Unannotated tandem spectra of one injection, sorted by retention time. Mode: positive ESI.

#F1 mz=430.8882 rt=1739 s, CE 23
moderate:
102.0908,102.9978,125.0173,151.1652,336.3012,356.3394
intense:
202.0775,361.0270

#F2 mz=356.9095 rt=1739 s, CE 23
moderate:
86.0132,111.8835
intense:
202.0778

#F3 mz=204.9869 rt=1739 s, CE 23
faint:
74.8924,96.8633,122.0117,136.0685,144.1746,202.1286
moderate:
88.9782,164.1732,202.0776
intense:
204.9867

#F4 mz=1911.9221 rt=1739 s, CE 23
moderate:
187.3997,367.7481,546.3788,556.0995,599.2953,605.9847,752.8180,932.3284,962.1710,1049.1790,1357.8959,1849.6862
intense:
202.0778

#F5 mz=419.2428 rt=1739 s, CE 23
moderate:
122.0012,152.1699,205.9109,282.9059,350.8908
intense:
202.0776

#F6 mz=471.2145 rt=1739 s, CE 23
moderate:
52.6816,53.5740,55.6453,62.2439,82.6168,91.1976,100.2153,101.9264
intense:
202.0777,471.2148

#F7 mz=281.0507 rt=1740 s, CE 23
moderate:
70.0506,127.0006,127.1657,133.0382,138.8695,203.0830,281.0512
intense:
202.0779

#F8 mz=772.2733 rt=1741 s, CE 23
moderate:
197.9349,239.0942,369.1228,395.8729,501.0889,716.3206
intense:
80.9480,202.0780

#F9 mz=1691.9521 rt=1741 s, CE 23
moderate:
151.3745,154.6788,157.5227,180.7748,567.8215,766.4658,934.1224
intense:
202.0782

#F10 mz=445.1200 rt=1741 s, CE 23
moderate:
67.0714,105.0114,110.8914,120.8547,125.9873,190.1896,202.0659,341.0155,429.0858
intense:
202.0770,359.0278

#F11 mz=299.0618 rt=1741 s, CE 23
moderate:
87.9624,89.9209,225.1284,299.0628
intense:
202.0774

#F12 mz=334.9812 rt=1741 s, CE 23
moderate:
56.9920,99.9786,130.0311,205.0236
intense:
202.0777

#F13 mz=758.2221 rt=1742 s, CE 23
faint:
149.0449,203.0850,225.0429,295.1036,341.0181,475.0046,758.2205
moderate:
167.0556,202.0783,221.0850,239.0950,281.0505,355.0696,359.0290,415.0371
intense:
299.0616,429.0883,503.1070

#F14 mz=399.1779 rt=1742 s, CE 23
faint:
210.8494,282.1810
moderate:
202.0777
intense:
399.1774

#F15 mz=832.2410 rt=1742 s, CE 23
faint:
88.9784,120.0490,136.1139,148.9866,237.8502,295.1045,359.0306,512.4345,749.2369
moderate:
202.0777,221.0847,239.0956,281.0509,299.0623,415.0361,429.0889,503.1107
intense:
355.0695

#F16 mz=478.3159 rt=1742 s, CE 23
moderate:
111.1448,134.0856,395.9235,412.9352,433.4798
intense:
202.0776

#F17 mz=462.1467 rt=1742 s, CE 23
moderate:
52.9283,156.0181,171.9338,212.7749
intense:
202.0775

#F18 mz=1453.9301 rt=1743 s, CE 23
moderate:
156.0347,191.9051,203.0820,379.7612,833.2258,1127.4772,1288.3640
intense:
202.0777

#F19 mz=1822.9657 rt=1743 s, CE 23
moderate:
173.4358,201.0529,270.5182,290.8384,291.2588,373.3212,398.4084,426.2913,537.0658,608.0309,618.9397,658.6772,689.5679,909.9199,981.4617,1059.2610
intense:
202.0779

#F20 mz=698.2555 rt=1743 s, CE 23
moderate:
89.0387,131.1535,221.0838,240.7646,253.7640,330.2971,410.7479,582.5296,628.0314,686.4813
intense:
202.0778,239.0951,295.1035,369.1221

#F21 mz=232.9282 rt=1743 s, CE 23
moderate:
92.0547,102.8545,117.1320,139.8207,140.0202,156.0276
intense:
202.0779

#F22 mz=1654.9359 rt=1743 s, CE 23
moderate:
169.9105,197.2570,216.8797,315.6773,355.2950,673.7448
intense:
202.0779

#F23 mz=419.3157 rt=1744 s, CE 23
moderate:
53.0619,128.8991,203.0808,261.1390,350.8932
intense:
202.0778

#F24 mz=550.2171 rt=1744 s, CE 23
moderate:
60.9076,63.9479,137.9276,180.1043,252.2494,285.3146,338.2960,372.3875,440.2111,489.9514,498.2750,534.3563
intense:
202.0775

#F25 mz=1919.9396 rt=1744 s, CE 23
moderate:
197.8770,297.5173,306.2668,371.0870,734.1077,841.7416,1396.8516
intense:
202.0779

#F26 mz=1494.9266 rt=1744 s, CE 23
moderate:
175.7954,207.0659,274.0891,1007.3088,1037.5112,1216.6959
intense:
202.0779

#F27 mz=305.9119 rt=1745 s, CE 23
moderate:
76.1021,103.9618,109.9802,121.9338
intense:
202.0776

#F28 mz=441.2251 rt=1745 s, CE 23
faint:
54.0175,62.9026,129.1495,145.8605,254.1329,314.0189,396.7783
moderate:
202.0774
intense:
441.2242

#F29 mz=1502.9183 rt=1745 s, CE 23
moderate:
152.0370,382.8012,503.5745,519.0577
intense:
202.0778

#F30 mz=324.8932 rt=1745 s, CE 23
moderate:
59.0300,69.0533,88.9782,108.8425,123.8298,143.9067,160.8888,198.9294
intense:
202.0777

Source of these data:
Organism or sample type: Homo sapiens
Mass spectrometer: Thermo Orbitrap Exploris 240
Strain: HFF-hTERT fibroblasts
Treatment: HCMV infection (TB40/E-GFP)
Material: cultured fibroblast cells
Time: 24 hours post infection
Title: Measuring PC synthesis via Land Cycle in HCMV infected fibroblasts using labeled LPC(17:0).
